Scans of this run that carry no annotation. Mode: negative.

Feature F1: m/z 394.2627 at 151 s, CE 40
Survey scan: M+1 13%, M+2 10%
m/e: 61.9871,135.9319,143.7391,155.4823,301.7826
abundance: 1.00,0.13,0.16,0.14,0.18

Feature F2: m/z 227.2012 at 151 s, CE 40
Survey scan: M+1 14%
m/e: 64.3354,71.4437,79.9736,88.2830,91.6496,107.4508,169.0488,227.2011
abundance: 0.06,0.06,0.05,0.06,0.06,0.07,0.06,1.00

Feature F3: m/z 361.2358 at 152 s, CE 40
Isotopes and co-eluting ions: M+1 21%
m/e: 59.0125,60.0926,215.9228,279.2321,301.8010,304.9545,361.2341
abundance: 0.27,0.11,0.16,1.00,0.33,0.14,0.23

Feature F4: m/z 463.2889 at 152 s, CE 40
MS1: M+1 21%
m/e: 59.0125,78.9064,96.9587,101.8991,178.0246,238.7467,301.8005,463.2877
abundance: 0.16,0.06,1.00,0.07,0.07,0.06,0.09,0.80

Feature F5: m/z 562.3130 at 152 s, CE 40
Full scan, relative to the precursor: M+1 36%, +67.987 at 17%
m/e: 55.0050,78.9580,283.2640,301.7946,352.7386,455.2476,480.3094,557.0806
abundance: 0.11,0.21,1.00,0.15,0.10,0.10,0.85,0.12

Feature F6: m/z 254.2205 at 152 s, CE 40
m/e: 95.1123,155.9779,164.1029,254.2211
abundance: 0.08,0.09,0.09,1.00

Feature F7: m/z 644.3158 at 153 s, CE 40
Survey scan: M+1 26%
m/e: 78.9581,225.9372,283.2648,301.7773,480.3105,484.3759
abundance: 0.36,0.25,1.00,0.50,0.84,0.25

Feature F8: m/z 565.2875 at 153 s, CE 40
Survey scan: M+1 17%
m/e: 61.9871,214.0729,283.2636,301.7954,480.3112,565.2828
abundance: 0.61,0.26,1.00,0.63,0.44,0.32

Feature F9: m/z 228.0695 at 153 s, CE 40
m/e: 72.0188,92.0497,111.9100,141.0009,156.0112,228.0695
abundance: 0.09,0.20,0.12,0.24,0.89,1.00

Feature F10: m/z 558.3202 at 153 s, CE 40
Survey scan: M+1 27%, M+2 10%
m/e: 78.9579,86.0181,92.1183,301.7777,301.8156,333.2796
abundance: 0.34,0.14,0.15,0.46,0.30,1.00

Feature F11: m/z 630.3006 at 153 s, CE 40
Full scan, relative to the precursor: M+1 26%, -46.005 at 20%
m/e: 83.9496,110.8781,283.2650,301.7843,302.2604,480.3101,624.0272
abundance: 0.19,0.18,1.00,0.29,0.22,0.57,0.21

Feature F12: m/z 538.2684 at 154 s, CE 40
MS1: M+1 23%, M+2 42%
m/e: 60.9612,63.8863,76.0652,196.0381,201.8741,206.7615,210.9841,283.2630,307.1722,483.7630,538.2716
abundance: 0.25,0.22,0.24,0.26,0.30,0.24,0.27,1.00,0.28,0.29,0.39

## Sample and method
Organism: Homo sapiens; Rickettsia parkeri
Acquired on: Thermo Q Exactive HF hybrid Orbitrap
Preparation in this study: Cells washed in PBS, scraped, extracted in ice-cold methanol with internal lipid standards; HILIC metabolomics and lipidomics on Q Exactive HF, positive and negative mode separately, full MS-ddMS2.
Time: 4 days
Strain: A549
Treatment: Rickettsia parkeri infection
Material: A549 cells
Data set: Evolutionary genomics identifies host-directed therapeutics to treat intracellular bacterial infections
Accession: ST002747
